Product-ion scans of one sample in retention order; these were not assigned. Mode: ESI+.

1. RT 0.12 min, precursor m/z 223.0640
mz,intensity
62.9985,13
97.9198,13
122.0310,13
143.8224,13
147.8604,13
178.1840,12
181.2281,14
223.0635,100

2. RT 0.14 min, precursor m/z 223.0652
mz,intensity
55.0373,14
69.0316,18
86.0304,14
98.9564,15
144.1453,18
151.8459,16
209.1608,15
213.0128,14
223.0632,100

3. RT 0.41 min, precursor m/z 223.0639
mz,intensity
53.0735,13
63.0674,13
115.8937,13
223.0623,100

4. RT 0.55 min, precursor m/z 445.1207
mz,intensity
90.9763,100
104.9918,7
158.9638,57
172.9796,19
218.8944,8
226.9507,12
240.9009,18
240.9678,12
262.8857,4
280.8745,5

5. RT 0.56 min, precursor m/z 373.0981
mz,intensity
60.0018,2
90.9763,100
149.9897,4
158.9639,22
176.1423,2
178.8867,2
181.1569,3
198.0045,3
236.9065,23
237.0855,3

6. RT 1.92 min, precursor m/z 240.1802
mz,intensity
136.9041,52
188.9197,16
199.0048,16
206.9308,10
216.9149,100
217.0154,92
234.9009,23
234.9253,14
235.0254,28
240.1776,17

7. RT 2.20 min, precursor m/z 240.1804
mz,intensity
136.9042,52
188.9201,15
199.0046,15
206.9313,14
216.8906,11
216.9150,100
217.0154,84
234.9003,26
235.0259,25
240.1772,38

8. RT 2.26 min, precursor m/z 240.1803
mz,intensity
136.9043,55
188.9200,18
199.0054,11
206.9312,10
216.9151,100
217.0153,79
234.9015,22
234.9266,10
235.0260,18
240.1780,34

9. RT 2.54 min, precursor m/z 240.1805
mz,intensity
136.9040,52
188.9197,15
199.0045,12
206.9295,15
216.8904,12
216.9148,100
217.0154,73
234.9007,29
235.0267,21
240.1781,61

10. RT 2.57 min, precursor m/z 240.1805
mz,intensity
136.9040,45
188.9196,15
199.0055,15
206.9302,11
216.9150,100
217.0154,82
234.9009,28
234.9253,13
235.0247,16
240.1777,73

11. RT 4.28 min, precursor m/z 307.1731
mz,intensity
185.1362,74
186.1396,100
276.1500,3

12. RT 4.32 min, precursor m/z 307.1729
mz,intensity
185.1360,77
186.1394,100
276.1498,3

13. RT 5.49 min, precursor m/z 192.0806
mz,intensity
57.9233,4
61.9184,4
140.9828,8
150.9361,5
152.0600,13
167.0744,5
168.9460,80
168.9777,17
169.0649,23
192.0804,100

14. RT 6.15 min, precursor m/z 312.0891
mz,intensity
61.0104,4
73.0714,5
160.9706,5
178.0125,4
215.0367,5
253.0520,9
271.0639,18
289.0729,100
294.2411,12
307.0842,28

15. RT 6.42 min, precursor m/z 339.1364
mz,intensity
57.9859,3
86.9653,3
158.9589,3
263.2681,3
275.8096,3
298.1090,27
311.0569,3
316.1201,100
335.0464,3
339.1377,6

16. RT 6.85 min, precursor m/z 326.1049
mz,intensity
132.8420,5
229.0527,13
242.1197,5
255.0696,9
267.0676,9
285.0780,29
302.9055,9
303.0886,100
321.0992,25
326.1065,9

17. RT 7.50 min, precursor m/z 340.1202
mz,intensity
243.0674,16
269.0828,12
281.0829,15
297.0761,2
299.0931,42
317.1038,100
322.1100,3
335.1141,30
340.1204,6

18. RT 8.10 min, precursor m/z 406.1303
mz,intensity
281.0464,11
309.0414,34
327.0518,100
337.1086,24
345.0620,6
350.0684,7
355.1210,5
365.1035,37
383.1143,78
401.1243,12

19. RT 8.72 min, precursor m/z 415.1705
mz,intensity
113.9632,53
119.0852,29
131.9739,100
154.9903,11
269.1548,19
287.1663,43
369.1372,21
387.1485,52
392.1529,11
410.1675,8

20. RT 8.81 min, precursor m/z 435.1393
mz,intensity
112.0441,6
112.8979,6
273.8955,6
351.0725,10
369.0825,16
389.1068,30
391.9496,6
407.1178,100
412.1221,69
430.1346,55

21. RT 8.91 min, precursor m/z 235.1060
mz,intensity
111.0534,18
151.0389,48
152.0421,2
235.1059,100

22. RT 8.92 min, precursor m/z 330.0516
mz,intensity
289.0237,4
307.0350,78
325.0456,100
330.0508,16

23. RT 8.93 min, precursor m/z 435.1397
mz,intensity
351.0717,3
367.0644,2
369.0802,11
371.0945,3
389.1064,25
394.1112,9
407.1175,100
412.1227,78
430.1334,61
435.1389,10

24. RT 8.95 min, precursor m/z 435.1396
mz,intensity
351.0709,2
367.0650,3
369.0813,11
387.0923,2
389.1069,25
394.1107,7
407.1179,100
412.1230,58
430.1338,46
435.1387,7

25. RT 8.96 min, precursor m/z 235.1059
mz,intensity
111.0532,18
151.0387,46
235.1056,100

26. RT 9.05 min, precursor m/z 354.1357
mz,intensity
156.9943,8
175.0049,36
198.0208,5
200.9836,2
218.9946,100
237.0052,30
242.0105,19
331.1194,7
349.1295,3

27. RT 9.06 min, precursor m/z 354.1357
mz,intensity
156.9942,8
175.0049,39
198.0207,5
200.9836,3
218.9946,100
237.0051,34
242.0104,19
331.1196,7
349.1297,2

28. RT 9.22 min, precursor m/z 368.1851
mz,intensity
59.8923,2
120.0061,3
137.9982,3
296.2948,3
307.1334,7
309.1505,62
325.1421,3
327.1610,100
343.4270,3
350.1761,8

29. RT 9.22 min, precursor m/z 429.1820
mz,intensity
113.9634,47
131.9739,77
283.1709,37
301.1823,73
365.1461,12
383.1549,62
393.1687,14
401.1649,100
406.1717,15
411.2587,14

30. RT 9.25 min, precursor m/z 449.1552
mz,intensity
365.0883,6
367.1059,4
383.0960,26
385.1135,3
403.1223,32
408.1256,8
421.1332,100
426.1387,53
444.1495,42
449.1533,4

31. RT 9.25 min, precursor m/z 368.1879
mz,intensity
50.0381,4
189.1022,4
227.9170,4
242.2723,5
294.9126,4
307.1352,10
309.1495,58
327.1608,100
340.0257,5
350.1750,11

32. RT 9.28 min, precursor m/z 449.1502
mz,intensity
110.9668,3
365.0876,4
381.0829,5
383.0972,25
401.1064,7
403.1233,30
408.1315,7
421.1333,100
426.1385,46
444.1493,37

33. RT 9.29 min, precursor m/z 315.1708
mz,intensity
114.9611,4
153.1022,4
154.1083,48
155.1121,3
170.0855,91
171.0891,6
181.0864,2
186.1647,4
315.1707,100

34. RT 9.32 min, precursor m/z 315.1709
mz,intensity
114.9611,3
153.1021,3
154.1083,35
155.1120,2
170.0855,69
171.0891,3
181.0866,2
186.1647,3
315.1706,100

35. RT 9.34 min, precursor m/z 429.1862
mz,intensity
113.9636,21
131.9740,53
194.9898,17
283.1719,35
301.1815,70
365.1444,16
383.1548,67
401.1643,100
401.2389,14
411.2593,27

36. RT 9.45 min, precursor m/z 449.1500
mz,intensity
383.0965,16
403.1224,28
408.1288,3
421.1335,100
426.1383,25
444.1497,24

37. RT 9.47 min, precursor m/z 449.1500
mz,intensity
367.0985,4
383.0964,14
385.1098,4
401.1075,3
403.1224,37
421.1331,100
426.1382,13
444.1494,10

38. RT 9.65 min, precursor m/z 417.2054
mz,intensity
185.0425,3
185.1531,6
215.0522,8
245.0631,6
297.1668,6
327.1771,75
357.1876,29
387.1981,54
417.2088,100

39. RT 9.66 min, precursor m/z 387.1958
mz,intensity
185.1532,6
215.0520,6
297.1664,9
327.1771,96
357.1875,37
387.1981,100

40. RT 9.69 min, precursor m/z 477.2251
mz,intensity
215.0524,8
245.0623,15
275.0725,12
327.1770,31
357.1868,13
387.1978,27
397.1637,7
417.2084,42
447.2188,55
477.2292,100

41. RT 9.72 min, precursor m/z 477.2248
mz,intensity
215.0522,9
245.0625,16
275.0732,11
305.0844,5
327.1773,33
357.1869,14
387.1982,28
417.2085,47
447.2193,57
477.2292,100

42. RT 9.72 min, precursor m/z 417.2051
mz,intensity
155.1414,2
185.0415,4
185.1533,6
215.0515,7
245.0632,7
297.1670,5
327.1768,76
357.1873,33
387.1978,61
417.2087,100

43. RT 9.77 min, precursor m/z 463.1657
mz,intensity
379.1017,2
397.1120,9
399.1276,3
417.1373,21
422.1416,9
435.1486,100
440.1538,64
458.1646,63
463.1653,8

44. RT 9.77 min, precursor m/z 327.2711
mz,intensity
69.0698,3
83.0852,4
89.0593,4
95.0154,100
97.1009,4
113.0262,12
118.0314,11
131.0516,3
133.0855,4
309.2607,7

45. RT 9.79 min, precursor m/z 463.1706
mz,intensity
379.1021,3
397.1117,10
399.1246,2
417.1377,23
422.1419,8
435.1488,100
440.1538,67
458.1646,54
463.1685,7

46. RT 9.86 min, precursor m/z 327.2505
mz,intensity
77.0053,1
89.0594,1
95.0155,32
95.0851,1
97.1007,1
113.0260,4
118.0315,3
133.0861,1
309.2603,3
327.2461,100

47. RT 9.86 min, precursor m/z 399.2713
mz,intensity
105.8479,4
167.0559,3
184.9563,7
199.0732,12
296.2940,7
315.8136,3
317.2020,3
363.2686,5
381.3145,10
399.2675,100

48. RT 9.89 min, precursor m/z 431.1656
mz,intensity
311.2940,4
312.2972,12
355.2882,3
413.2739,100

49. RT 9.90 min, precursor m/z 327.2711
mz,intensity
77.0058,2
83.0850,3
89.0594,4
95.0155,100
97.1008,5
113.0263,15
118.0315,10
133.0858,4
309.2600,7
327.2729,100

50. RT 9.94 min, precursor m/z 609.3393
mz,intensity
609.3386,100

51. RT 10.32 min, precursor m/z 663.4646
mz,intensity
69.0448,3
86.0235,1
89.0594,1
104.0484,1
139.1120,1
194.8232,1
224.0465,1
495.2553,1
499.7788,1
663.4556,100

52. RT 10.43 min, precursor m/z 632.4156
mz,intensity
87.0435,18
177.1267,75
178.1298,13
207.1008,100
208.1034,17
219.1364,15
220.1404,7
263.1631,82
264.1665,21
594.6484,8

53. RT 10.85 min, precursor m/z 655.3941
mz,intensity
125.8723,15
169.0345,17
171.0138,29
185.0298,100
186.0287,30
187.0253,22
273.0807,12
273.7408,12
315.1558,33
441.3825,15

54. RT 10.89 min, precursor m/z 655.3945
mz,intensity
135.9545,16
169.0343,15
170.0329,12
171.0132,21
185.0292,100
186.0273,21
315.1537,36
355.1582,11
580.2778,11
642.6316,11

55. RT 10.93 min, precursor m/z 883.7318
mz,intensity
123.9402,1
199.0063,4
201.0232,2
283.0999,3
285.1151,2
451.2808,1
453.2986,2
535.3797,2
847.1913,1
883.7317,100

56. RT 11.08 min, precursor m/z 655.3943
mz,intensity
150.0658,7
167.0186,8
169.0344,30
170.8078,7
171.0132,38
172.0135,13
185.0292,100
186.0290,45
187.0259,29
435.4883,8

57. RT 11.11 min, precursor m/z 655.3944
mz,intensity
72.8839,11
152.1541,10
161.8022,11
169.0342,25
171.0130,37
185.0289,100
186.0298,30
187.0264,21
435.7988,16
604.0542,18

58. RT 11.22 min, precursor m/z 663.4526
mz,intensity
181.0827,10
211.0941,14
407.2009,21
453.3524,8
475.3357,31
489.3494,7
491.3314,11
495.2675,15
505.3496,20
663.4427,100

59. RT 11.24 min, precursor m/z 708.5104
mz,intensity
73.0287,12
116.0709,3
201.0101,3
436.9661,4
439.2021,8
495.2645,100
520.3629,3
551.3265,96
607.3889,33
663.4465,4

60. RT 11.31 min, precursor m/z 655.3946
mz,intensity
69.0453,100
167.0196,10
169.0351,14
171.0140,29
172.0145,5
173.0112,8
185.0293,77
186.0294,24
187.0259,15
619.4859,6

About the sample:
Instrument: LTQ Orbitrap Elite
Run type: pooled QC
Data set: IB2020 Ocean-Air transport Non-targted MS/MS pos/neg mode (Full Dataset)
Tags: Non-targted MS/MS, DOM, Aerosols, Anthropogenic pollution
